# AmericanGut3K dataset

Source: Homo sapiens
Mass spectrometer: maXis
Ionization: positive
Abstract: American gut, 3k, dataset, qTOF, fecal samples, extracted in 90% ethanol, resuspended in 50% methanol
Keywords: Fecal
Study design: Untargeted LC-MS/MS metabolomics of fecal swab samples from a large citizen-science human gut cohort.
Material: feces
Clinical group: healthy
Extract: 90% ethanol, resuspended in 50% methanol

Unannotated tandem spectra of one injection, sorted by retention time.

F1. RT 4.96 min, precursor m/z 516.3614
"M/Z","RA"
"171.138","999"
"514.358","206"
"497.332","176"
"172.142","100"
"498.337","54"
"89.060","41"
"133.087","40"
"303.220","15"
"177.109","14"
"375.200","12"
"499.336","12"
"516.366","11"

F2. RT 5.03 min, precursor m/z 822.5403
"M/Z","RA"
"171.138","999"
"822.538","522"
"133.085","105"
"89.061","88"
"172.141","57"
"177.113","55"
"74.995","35"
"145.104","33"
"805.535","33"
"454.253","31"
"191.110","29"
"531.255","27"
"819.504","27"
"728.357","25"

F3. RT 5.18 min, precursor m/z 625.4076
"M/Z","RA"
"622.029","999"
"411.251","548"
"623.030","292"
"412.255","140"
"540.007","82"
"245.938","52"
"331.955","45"
"558.018","33"
"393.971","32"
"475.990","32"
"477.987","28"
"287.949","26"
"413.977","26"
"289.946","23"

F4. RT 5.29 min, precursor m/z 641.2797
"M/Z","RA"
"641.279","999"
"639.298","579"
"581.257","368"
"199.148","290"
"579.273","168"
"582.255","119"
"171.121","101"
"257.187","92"
"401.191","90"
"461.220","88"
"133.088","86"
"260.171","74"
"259.169","62"
"357.100","60"

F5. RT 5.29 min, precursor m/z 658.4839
"M/Z","RA"
"117.090","999"
"233.175","604"
"175.132","585"
"655.286","225"
"115.072","156"
"291.217","129"
"655.327","127"
"101.068","100"
"323.171","96"
"133.089","87"
"596.289","87"
"375.947","81"
"176.135","75"
"309.195","75"

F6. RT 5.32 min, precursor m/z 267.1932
"M/Z","RA"
"267.192","999"
"123.118","85"
"119.074","70"
"167.143","70"
"138.982","62"
"245.062","62"
"124.080","57"
"185.108","57"
"191.179","57"
"163.152","55"
"208.135","52"
"108.082","45"
"178.066","45"
"245.113","45"

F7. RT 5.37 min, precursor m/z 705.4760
"M/Z","RA"
"357.279","999"
"373.273","518"
"355.264","409"
"358.285","310"
"337.255","246"
"375.290","185"
"339.267","154"
"356.265","150"
"247.168","135"
"261.183","115"
"189.166","107"
"149.133","97"
"338.256","93"
"185.130","85"

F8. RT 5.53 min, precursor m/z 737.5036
"M/Z","RA"
"737.498","999"
"183.122","51"
"297.177","49"
"298.188","44"
"177.109","42"
"372.161","40"
"734.472","40"
"439.217","39"
"243.127","35"
"279.828","35"
"420.285","35"
"211.109","34"
"613.343","34"
"499.280","33"

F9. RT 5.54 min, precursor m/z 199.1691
"M/Z","RA"
"199.168","999"
"181.006","88"
"97.093","78"
"141.124","78"
"123.115","68"
"115.052","65"

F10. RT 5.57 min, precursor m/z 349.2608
"M/Z","RA"
"199.170","999"
"331.264","168"
"200.175","136"
"95.086","134"
"151.149","118"
"271.189","63"
"303.269","61"
"211.166","45"
"81.070","40"
"169.157","23"
"272.205","20"
"285.257","19"
"200.128","18"
"109.098","17"

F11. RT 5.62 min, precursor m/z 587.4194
"M/Z","RA"
"199.169","999"
"200.172","126"
"569.392","113"
"587.421","107"
"89.060","44"
"570.392","34"
"133.086","32"
"177.115","20"
"419.226","14"
"585.273","12"
"571.400","11"
"584.279","11"
"331.247","11"

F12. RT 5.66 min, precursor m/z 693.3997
"M/Z","RA"
"693.400","999"
"371.164","258"
"177.112","172"
"635.401","138"
"89.061","101"
"87.044","93"
"363.195","80"
"271.173","71"
"615.349","64"
"677.353","61"
"227.202","55"
"520.267","53"
"103.041","52"
"118.095","52"

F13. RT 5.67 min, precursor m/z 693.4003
"M/Z","RA"
"693.401","999"
"371.164","324"
"691.459","178"
"349.177","167"
"690.402","115"
"276.159","108"
"635.402","102"
"102.067","93"
"480.345","80"
"88.050","69"
"177.113","66"
"690.369","66"
"121.105","62"
"364.211","62"

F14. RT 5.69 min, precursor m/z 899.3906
"M/Z","RA"
"899.397","999"
"897.409","480"
"117.073","228"
"839.371","195"
"313.275","164"
"777.377","129"
"895.400","128"
"837.383","111"
"177.108","109"
"181.100","108"
"185.133","100"
"135.116","95"
"199.167","92"
"477.248","92"

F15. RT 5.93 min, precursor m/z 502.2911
"M/Z","RA"
"502.286","999"
"459.253","380"
"433.195","150"
"203.182","145"
"109.102","113"
"133.098","108"
"441.234","102"
"263.206","78"
"415.179","74"
"284.238","70"
"379.285","69"
"201.162","64"
"339.286","64"
"451.217","60"

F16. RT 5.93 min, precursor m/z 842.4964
"M/Z","RA"
"502.292","999"
"839.399","987"
"839.436","814"
"459.247","460"
"840.418","433"
"503.297","326"
"779.381","272"
"781.364","192"
"133.088","158"
"279.217","126"
"177.112","124"
"539.302","119"
"661.363","106"
"339.285","103"

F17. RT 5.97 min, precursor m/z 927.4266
"M/Z","RA"
"927.422","999"
"925.441","724"
"867.393","306"
"745.362","176"
"826.553","167"
"865.413","156"
"687.341","128"
"425.265","114"
"924.421","111"
"685.349","108"
"825.567","108"
"565.311","107"
"747.356","102"
"149.079","99"

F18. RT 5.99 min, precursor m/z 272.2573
"M/Z","RA"
"230.248","999"
"212.240","288"
"254.244","149"
"235.208","141"
"109.102","128"
"143.104","101"
"231.249","88"
"85.102","75"
"138.103","75"
"202.213","75"
"153.126","72"
"254.208","72"
"83.087","69"
"215.180","69"

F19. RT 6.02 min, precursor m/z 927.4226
"M/Z","RA"
"925.445","999"
"927.419","827"
"867.395","240"
"868.408","175"
"865.424","160"
"924.041","157"
"543.330","105"
"505.301","100"
"807.365","99"
"507.287","88"
"747.367","87"
"685.368","85"
"805.382","84"
"923.485","84"

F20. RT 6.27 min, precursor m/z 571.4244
"M/Z","RA"
"227.201","999"
"228.204","142"
"553.394","122"
"571.424","77"
"133.086","54"
"89.060","46"
"554.398","44"
"177.112","26"
"221.138","11"
"555.399","11"
"229.207","10"

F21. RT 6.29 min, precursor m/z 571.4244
"M/Z","RA"
"227.201","999"
"228.204","142"
"553.395","135"
"571.426","75"
"133.086","47"
"89.060","44"
"554.398","35"
"177.112","21"
"229.207","14"
"221.139","11"

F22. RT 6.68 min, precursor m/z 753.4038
"M/Z","RA"
"753.407","999"
"751.423","316"
"750.472","223"
"749.461","189"
"693.372","138"
"751.480","126"
"307.262","89"
"573.342","82"
"133.085","76"
"513.317","75"
"750.411","74"
"694.385","64"
"633.361","64"
"691.394","58"

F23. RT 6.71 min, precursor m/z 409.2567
"M/Z","RA"
"409.257","999"
"349.233","136"
"350.238","60"
"85.103","49"
"289.223","45"
"120.068","40"
"289.198","38"
"121.099","34"
"109.094","33"
"335.187","31"
"86.096","30"
"349.263","30"
"129.100","28"
"101.060","27"

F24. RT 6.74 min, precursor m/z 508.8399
"M/Z","RA"
"255.233","999"
"507.292","405"
"89.060","258"
"133.084","166"
"447.272","153"
"256.234","152"
"506.313","146"
"255.192","90"
"115.073","82"
"175.135","78"
"168.108","69"
"265.169","69"
"389.255","66"
"166.085","63"

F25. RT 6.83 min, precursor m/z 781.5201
"M/Z","RA"
"779.514","999"
"781.520","102"

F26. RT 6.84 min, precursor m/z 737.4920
"M/Z","RA"
"735.487","999"
"737.493","101"
"507.279","13"

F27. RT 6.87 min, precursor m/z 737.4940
"M/Z","RA"
"735.488","999"
"737.493","110"
"507.280","11"

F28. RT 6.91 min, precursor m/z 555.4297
"M/Z","RA"
"255.232","999"
"256.236","174"
"537.399","154"
"555.431","69"
"538.400","60"
"89.060","27"
"133.087","27"
"257.237","20"
"177.111","15"
"552.268","14"
"539.405","10"
"331.175","10"

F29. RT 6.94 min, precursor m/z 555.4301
"M/Z","RA"
"255.232","999"
"256.236","187"
"537.399","147"
"555.430","64"
"538.401","54"
"89.060","31"
"133.086","20"
"257.236","18"
"553.340","14"
"177.111","13"

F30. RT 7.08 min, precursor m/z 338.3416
"M/Z","RA"
"338.338","999"
"111.118","223"
"125.095","172"
"125.133","153"
"165.168","140"
"303.292","130"
"321.321","130"
"129.848","115"
"141.097","105"
"95.084","102"
"154.178","99"
"87.045","95"
"151.008","95"
"83.085","86"

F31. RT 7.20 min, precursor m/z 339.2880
"M/Z","RA"
"339.285","999"
"95.086","101"
"122.104","101"
"265.252","101"
"286.248","95"
"111.115","92"
"337.247","92"
"97.103","89"
"141.087","89"
"79.051","80"
"153.129","80"
"303.192","65"
"322.341","65"
"177.162","56"

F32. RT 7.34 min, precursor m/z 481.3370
"M/Z","RA"
"283.263","999"
"284.266","241"
"133.085","167"
"479.343","140"
"89.060","139"
"177.111","84"
"87.047","70"
"221.138","68"
"239.241","58"
"90.064","51"
"283.175","46"
"285.259","40"
"85.102","39"
"81.072","31"

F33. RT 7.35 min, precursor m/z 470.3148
"M/Z","RA"
"283.264","999"
"284.266","231"
"470.317","129"
"239.239","99"
"109.101","93"
"210.122","70"
"221.135","68"
"146.098","65"
"241.181","64"
"89.058","62"
"285.267","62"
"123.119","60"
"275.180","55"
"276.156","55"

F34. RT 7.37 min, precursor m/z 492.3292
"M/Z","RA"
"283.263","999"
"284.267","249"
"89.059","184"
"83.084","58"
"171.135","56"
"133.091","53"
"489.831","52"
"95.080","49"
"227.202","49"
"435.304","49"
"239.234","47"
"166.093","46"
"399.234","46"
"177.114","42"

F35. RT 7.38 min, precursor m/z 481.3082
"M/Z","RA"
"481.308","999"
"283.263","569"
"89.058","161"
"284.267","109"
"133.085","87"
"479.336","53"
"239.234","41"
"95.085","40"
"175.096","30"
"283.224","24"
"117.089","23"
"97.102","22"
"171.135","21"
"155.098","20"

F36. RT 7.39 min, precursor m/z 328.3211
"M/Z","RA"
"328.318","999"
"309.286","97"
"326.380","81"
"84.089","78"
"311.285","78"
"139.150","65"
"77.004","63"
"89.059","63"
"169.119","63"
"282.279","63"
"283.281","60"
"308.211","60"
"216.179","55"
"95.049","50"

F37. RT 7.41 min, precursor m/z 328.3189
"M/Z","RA"
"328.320","999"
"310.314","218"
"311.297","194"
"83.084","172"
"85.103","124"
"131.093","113"
"286.318","110"
"306.138","102"
"326.364","102"
"90.060","92"
"275.175","78"
"153.090","75"
"201.129","75"
"241.178","75"

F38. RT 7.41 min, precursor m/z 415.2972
"M/Z","RA"
"283.264","999"
"89.061","249"
"177.112","200"
"415.297","165"
"83.086","160"
"355.280","114"
"284.271","103"
"91.057","95"
"113.083","95"
"135.097","92"
"109.080","81"
"111.119","81"
"81.069","79"
"221.141","76"

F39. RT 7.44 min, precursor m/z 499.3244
"M/Z","RA"
"499.322","999"
"87.044","206"
"133.084","145"
"333.196","137"
"123.114","132"
"269.225","130"
"261.254","118"
"177.111","108"
"218.182","103"
"287.217","100"
"315.318","100"
"138.106","91"
"381.300","91"
"321.274","88"

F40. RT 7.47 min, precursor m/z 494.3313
"M/Z","RA"
"283.264","999"
"309.275","273"
"284.267","234"
"89.059","104"
"256.233","101"
"133.089","90"
"255.232","84"
"285.270","80"
"87.042","69"
"95.086","65"
"177.115","64"
"216.053","53"
"265.160","53"
"441.373","52"

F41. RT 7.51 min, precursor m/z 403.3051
"M/Z","RA"
"283.262","999"
"284.264","192"
"120.080","191"
"166.084","162"
"89.064","80"
"358.310","54"
"400.388","45"
"144.078","40"
"283.181","34"
"299.162","32"
"385.332","31"
"177.096","30"
"284.979","29"
"255.225","27"

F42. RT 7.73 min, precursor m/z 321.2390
"M/Z","RA"
"321.239","999"
"135.117","226"
"265.261","223"
"247.244","138"
"157.102","105"
"81.070","101"
"185.157","101"
"83.086","95"
"109.099","95"
"139.112","95"
"161.096","84"
"213.098","84"
"236.141","84"
"134.061","81"

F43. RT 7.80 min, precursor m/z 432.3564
"M/Z","RA"
"414.351","999"
"151.074","550"
"98.983","541"
"415.352","209"
"309.277","170"
"430.296","121"
"279.241","112"
"165.087","99"
"430.402","99"
"284.262","95"
"295.273","95"
"415.308","87"
"179.003","85"
"196.141","78"

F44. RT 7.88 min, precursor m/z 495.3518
"M/Z","RA"
"311.296","999"
"133.088","231"
"89.059","222"
"312.305","176"
"177.113","125"
"171.139","79"
"124.079","76"
"146.094","71"
"227.206","63"
"107.073","60"
"228.207","47"
"83.086","46"
"297.283","41"
"87.043","35"

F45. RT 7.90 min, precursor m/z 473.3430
"M/Z","RA"
"311.296","999"
"89.061","436"
"227.199","215"
"312.296","201"
"199.173","153"
"177.113","128"
"133.088","105"
"470.364","75"
"98.985","74"
"121.099","69"
"324.333","61"
"221.146","58"
"313.301","58"
"171.133","51"

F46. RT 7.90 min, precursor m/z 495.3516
"M/Z","RA"
"311.295","999"
"89.060","280"
"133.085","226"
"312.297","125"
"177.113","123"
"87.045","66"
"313.305","61"
"221.140","55"
"353.221","35"
"283.172","28"
"85.101","25"
"107.070","23"
"123.119","23"
"459.282","22"

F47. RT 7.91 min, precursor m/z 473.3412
"M/Z","RA"
"311.294","999"
"133.086","312"
"89.059","217"
"312.297","165"
"171.137","122"
"324.323","90"
"155.100","74"
"227.196","67"
"177.108","66"
"471.318","51"
"470.349","49"
"115.110","44"
"95.085","40"
"175.136","38"

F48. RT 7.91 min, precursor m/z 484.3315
"M/Z","RA"
"311.295","999"
"312.295","300"
"89.058","193"
"188.106","106"
"313.301","100"
"85.099","95"
"268.277","90"
"83.087","79"
"482.354","79"
"97.100","72"
"133.091","61"
"141.168","57"
"177.113","55"
"351.219","54"

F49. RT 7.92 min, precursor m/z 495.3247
"M/Z","RA"
"311.295","999"
"495.324","597"
"133.084","273"
"89.061","203"
"312.298","187"
"177.112","65"
"221.138","51"
"267.270","39"
"90.067","38"
"117.091","32"
"268.271","31"
"91.075","24"
"267.143","21"
"165.098","20"

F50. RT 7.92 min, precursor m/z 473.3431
"M/Z","RA"
"311.296","999"
"133.085","249"
"89.060","215"
"312.300","176"
"177.111","167"
"117.096","72"
"171.137","64"
"95.089","61"
"85.101","50"
"309.193","49"
"471.335","48"
"137.136","42"
"221.138","38"
"111.115","35"

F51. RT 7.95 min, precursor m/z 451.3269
"M/Z","RA"
"311.297","999"
"177.110","263"
"133.085","254"
"89.061","244"
"312.293","226"
"90.063","116"
"85.101","115"
"131.069","113"
"81.069","98"
"267.262","91"
"178.115","72"
"219.123","64"
"98.984","61"
"448.794","61"

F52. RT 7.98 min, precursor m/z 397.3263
"M/Z","RA"
"397.329","999"
"388.193","100"
"255.239","93"
"95.088","90"
"223.026","86"
"269.229","86"
"327.271","86"
"85.101","80"
"123.119","76"
"255.185","76"
"311.292","70"
"271.156","66"
"310.314","66"
"257.225","60"

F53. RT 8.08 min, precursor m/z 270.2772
"M/Z","RA"
"270.280","999"
"97.101","102"
"266.747","90"
"252.259","72"
"85.101","67"
"111.118","67"
"212.106","56"
"111.106","54"

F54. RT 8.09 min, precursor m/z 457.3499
"M/Z","RA"
"311.296","999"
"457.355","815"
"312.301","178"
"455.324","178"
"454.314","136"
"85.102","92"
"210.084","92"
"370.301","92"
"197.120","74"
"440.366","71"
"87.042","68"
"223.968","68"
"166.083","65"
"196.196","65"

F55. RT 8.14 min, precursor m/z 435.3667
"M/Z","RA"
"98.984","999"
"116.994","142"
"194.998","99"
"162.966","67"
"267.087","67"
"85.103","65"
"267.169","63"
"199.000","61"
"311.294","61"
"86.919","59"
"433.309","59"
"83.083","57"
"95.087","57"
"151.150","57"

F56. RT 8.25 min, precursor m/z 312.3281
"M/Z","RA"
"312.327","999"
"310.311","56"
"269.782","54"
"159.118","53"
"81.067","50"
"85.107","50"
"293.292","47"
"96.091","43"
"243.211","37"
"137.134","35"
"171.134","34"
"270.288","29"
"275.202","29"

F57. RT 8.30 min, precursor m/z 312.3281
"M/Z","RA"
"312.326","999"
"270.278","37"
"188.152","30"
"310.328","27"
"275.268","24"
"270.322","23"
"293.287","21"
"132.087","20"
"209.161","19"
"285.251","16"

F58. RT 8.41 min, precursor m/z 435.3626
"M/Z","RA"
"98.984","999"
"433.300","114"
"267.169","109"
"164.977","79"
"197.009","67"
"194.992","64"
"247.012","49"
"119.090","44"
"132.109","44"
"191.107","43"
"160.083","40"
"151.079","36"
"379.327","36"
"213.002","32"

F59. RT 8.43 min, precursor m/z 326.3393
"M/Z","RA"
"326.342","999"
"284.299","404"
"285.292","241"
"187.148","129"
"159.118","122"
"186.222","85"
"137.134","73"
"215.173","73"
"84.082","69"
"324.292","64"
"255.210","57"
"291.271","48"
"185.132","46"
"307.206","44"

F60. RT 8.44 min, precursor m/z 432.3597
"M/Z","RA"
"191.107","999"
"98.984","984"
"432.356","881"
"164.087","313"
"151.072","289"
"189.090","280"
"192.111","240"
"109.099","157"
"414.348","129"
"325.306","125"
"116.994","122"
"415.353","120"
"135.083","116"
"179.001","98"
